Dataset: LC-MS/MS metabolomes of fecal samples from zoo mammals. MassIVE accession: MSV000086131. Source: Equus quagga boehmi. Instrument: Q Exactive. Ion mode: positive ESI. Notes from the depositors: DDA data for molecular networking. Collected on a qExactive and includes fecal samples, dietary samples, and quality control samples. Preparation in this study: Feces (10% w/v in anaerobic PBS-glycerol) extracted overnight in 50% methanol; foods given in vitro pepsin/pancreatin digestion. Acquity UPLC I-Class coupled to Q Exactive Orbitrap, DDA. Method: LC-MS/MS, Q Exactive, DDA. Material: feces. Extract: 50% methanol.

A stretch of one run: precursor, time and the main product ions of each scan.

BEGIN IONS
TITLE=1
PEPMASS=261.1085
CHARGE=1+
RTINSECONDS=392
57.070 166
90.977 157
93.071 162
113.071 279
135.033 140
149.012 199
172.953 228
173.023 329
173.134 159
196.957 168
201.072 308
209.894 138
241.106 143
261.106 999
END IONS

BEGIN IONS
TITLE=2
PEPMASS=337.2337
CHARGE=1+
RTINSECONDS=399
56.968 32
163.092 42
179.015 276
207.100 39
223.006 151
224.008 41
241.016 69
337.234 999
END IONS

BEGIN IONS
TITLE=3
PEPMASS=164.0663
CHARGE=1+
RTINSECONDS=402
56.965 14
58.998 12
82.014 203
100.024 999
101.025 16
105.034 60
106.037 13
115.087 220
116.090 12
118.035 340
121.958 42
123.040 181
123.955 24
131.001 45
132.049 27
141.051 55
149.012 112
END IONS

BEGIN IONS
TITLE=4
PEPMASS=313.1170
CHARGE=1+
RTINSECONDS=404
84.960 148
102.970 13
171.043 11
189.055 32
199.039 339
217.049 999
218.925 11
235.060 133
236.937 11
240.066 132
END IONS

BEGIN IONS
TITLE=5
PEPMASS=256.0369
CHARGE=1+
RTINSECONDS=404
85.915 31
95.086 30
109.101 42
113.071 909
170.025 217
171.022 999
173.001 57
173.987 33
187.016 569
189.032 566
191.043 138
205.026 170
209.054 170
212.048 38
214.217 45
214.975 40
215.011 531
232.985 110
233.021 270
256.038 42
END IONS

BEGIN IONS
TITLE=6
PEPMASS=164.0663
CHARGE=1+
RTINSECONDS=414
56.965 14
82.014 187
100.024 999
105.034 58
115.087 209
116.090 14
118.035 312
121.958 36
123.040 171
123.955 22
131.002 41
132.049 38
141.051 63
149.012 95
END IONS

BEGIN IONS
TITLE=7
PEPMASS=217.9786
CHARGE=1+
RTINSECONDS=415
56.965 12
80.948 14
81.000 49
125.954 12
131.002 115
133.930 16
134.954 52
135.926 599
138.127 35
149.012 321
151.941 16
152.964 111
153.937 999
167.022 71
171.948 94
172.028 40
175.981 11
176.953 197
176.972 36
177.007 254
177.060 10
195.018 57
195.072 47
END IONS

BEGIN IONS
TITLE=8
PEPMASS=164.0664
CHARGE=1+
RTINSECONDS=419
82.014 177
100.024 999
101.025 13
105.033 76
106.037 16
115.087 190
118.035 386
121.958 28
123.040 181
123.955 19
131.001 28
132.049 30
141.051 81
149.012 83
END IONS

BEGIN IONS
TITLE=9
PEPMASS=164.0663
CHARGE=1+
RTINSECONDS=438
82.014 172
100.024 999
105.034 77
115.087 111
118.035 308
121.958 23
123.040 175
131.002 19
132.050 18
141.051 77
149.012 57
END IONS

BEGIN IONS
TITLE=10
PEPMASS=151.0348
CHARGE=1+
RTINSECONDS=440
77.999 19
78.999 103
82.014 25
87.004 290
88.004 840
88.076 17
89.059 16
95.086 18
96.009 43
96.021 88
97.010 599
98.013 22
99.013 63
100.024 157
105.003 17
105.026 24
106.015 45
108.056 217
110.020 85
110.058 21
111.020 999
113.071 240
113.964 161
115.964 214
116.972 41
117.061 21
118.035 48
119.036 58
119.063 628
120.026 67
128.019 137
131.975 94
133.975 148
138.980 113
146.029 24
151.035 16
END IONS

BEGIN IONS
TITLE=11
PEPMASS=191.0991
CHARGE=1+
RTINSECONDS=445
77.987 25
83.102 27
105.963 999
108.905 67
126.158 28
126.972 48
128.019 167
140.951 123
146.030 28
149.023 158
149.953 420
151.034 26
167.963 253
END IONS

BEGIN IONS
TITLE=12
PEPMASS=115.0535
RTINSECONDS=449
56.050 130
58.065 999
87.092 648
END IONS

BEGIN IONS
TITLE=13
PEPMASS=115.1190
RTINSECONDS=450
56.050 131
58.065 999
87.092 676
END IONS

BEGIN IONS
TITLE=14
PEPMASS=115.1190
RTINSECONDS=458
56.050 129
58.065 999
87.092 673
END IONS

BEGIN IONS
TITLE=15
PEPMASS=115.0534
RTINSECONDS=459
56.050 138
58.065 999
87.092 655
END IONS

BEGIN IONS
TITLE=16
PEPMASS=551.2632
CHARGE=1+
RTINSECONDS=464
115.948 14
200.953 16
267.064 17
479.281 83
522.225 275
523.271 29
551.265 999
END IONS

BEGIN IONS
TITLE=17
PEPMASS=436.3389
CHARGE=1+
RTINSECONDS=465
51.999 27
66.036 34
85.065 39
95.085 42
113.060 32
114.063 40
161.133 45
197.842 32
215.058 33
227.202 33
231.175 34
255.211 294
256.214 632
257.217 627
273.221 404
274.225 755
275.228 999
276.232 74
336.185 49
337.183 68
355.192 42
359.285 65
417.327 227
END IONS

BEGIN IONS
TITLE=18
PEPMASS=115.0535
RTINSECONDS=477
56.050 136
58.065 999
87.092 676
END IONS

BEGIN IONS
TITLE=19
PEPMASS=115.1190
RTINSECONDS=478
56.050 120
58.065 999
87.092 660
END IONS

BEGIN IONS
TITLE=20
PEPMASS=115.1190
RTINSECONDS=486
56.050 130
58.065 999
87.092 626
END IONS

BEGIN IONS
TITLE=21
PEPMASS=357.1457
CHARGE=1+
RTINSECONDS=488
80.948 73
83.100 39
113.071 156
137.068 39
200.923 35
251.867 44
304.951 55
315.230 999
316.233 234
END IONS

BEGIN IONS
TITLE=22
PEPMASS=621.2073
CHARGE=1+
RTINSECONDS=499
101.874 19
316.664 19
453.297 999
526.728 22
END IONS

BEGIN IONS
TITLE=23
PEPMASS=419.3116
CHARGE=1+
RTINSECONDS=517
75.024 53
357.309 71
373.308 366
401.302 151
419.316 999
END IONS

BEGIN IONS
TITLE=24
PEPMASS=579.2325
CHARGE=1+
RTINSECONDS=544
53.963 25
62.982 71
131.964 33
194.078 28
443.204 135
533.253 72
535.247 52
561.225 999
579.236 172
END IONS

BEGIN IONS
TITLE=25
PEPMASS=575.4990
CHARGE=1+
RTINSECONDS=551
54.039 22
137.909 27
139.019 30
143.930 28
146.040 27
279.229 28
319.261 177
352.155 29
371.163 999
372.166 171
575.500 525
END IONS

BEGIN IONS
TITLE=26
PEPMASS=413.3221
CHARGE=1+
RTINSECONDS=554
251.936 19
371.163 268
372.166 169
373.156 23
413.324 999
END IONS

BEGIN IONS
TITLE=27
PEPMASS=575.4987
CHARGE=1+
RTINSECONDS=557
77.938 49
135.003 47
316.068 58
319.261 297
371.163 840
372.166 230
575.498 999
END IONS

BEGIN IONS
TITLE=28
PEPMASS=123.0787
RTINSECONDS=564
54.034 26
68.050 11
81.045 69
82.053 999
83.060 26
95.060 31
123.079 49
END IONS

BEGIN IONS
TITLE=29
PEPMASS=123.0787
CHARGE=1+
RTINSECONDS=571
54.034 11
81.045 55
82.053 999
83.060 10
95.060 30
123.080 59
END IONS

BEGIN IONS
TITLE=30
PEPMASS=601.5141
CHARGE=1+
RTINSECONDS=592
51.915 15
63.915 18
89.934 20
90.977 19
110.872 17
110.881 16
129.867 19
135.003 21
158.965 22
305.245 127
319.261 295
601.516 999
END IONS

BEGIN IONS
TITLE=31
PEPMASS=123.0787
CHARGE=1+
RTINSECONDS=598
81.045 49
82.053 999
83.060 16
95.060 17
123.080 50
END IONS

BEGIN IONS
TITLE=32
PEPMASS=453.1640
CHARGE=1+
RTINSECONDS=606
71.047 30
90.977 120
124.099 30
335.721 32
371.162 802
385.178 999
END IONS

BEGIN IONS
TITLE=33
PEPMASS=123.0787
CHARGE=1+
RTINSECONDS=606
54.034 18
81.045 50
82.053 999
83.060 14
95.061 26
123.079 55
END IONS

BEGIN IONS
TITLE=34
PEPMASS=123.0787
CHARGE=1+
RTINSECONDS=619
54.034 16
81.045 48
82.053 999
83.060 13
95.060 18
123.079 51
END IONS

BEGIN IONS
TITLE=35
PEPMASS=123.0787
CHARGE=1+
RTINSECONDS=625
54.034 23
81.045 66
82.053 999
95.060 25
123.080 64
END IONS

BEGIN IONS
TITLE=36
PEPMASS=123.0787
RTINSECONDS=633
54.034 28
68.050 13
81.045 89
82.053 999
83.060 23
95.060 41
123.079 49
END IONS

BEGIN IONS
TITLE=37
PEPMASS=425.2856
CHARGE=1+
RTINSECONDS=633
90.977 38
343.129 54
357.146 100
368.068 30
425.287 999
END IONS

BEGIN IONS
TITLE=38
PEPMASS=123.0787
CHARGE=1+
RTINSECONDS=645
54.034 15
81.045 53
82.053 999
83.060 16
95.060 26
123.080 54
END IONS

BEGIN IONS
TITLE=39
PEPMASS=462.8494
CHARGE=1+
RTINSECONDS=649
90.977 999
113.146 41
122.925 106
129.829 44
158.964 510
183.085 44
217.171 41
335.059 46
389.253 48
455.301 47
END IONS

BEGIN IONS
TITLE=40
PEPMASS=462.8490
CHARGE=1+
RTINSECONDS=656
90.977 999
122.924 104
123.156 49
158.964 485
178.974 54
END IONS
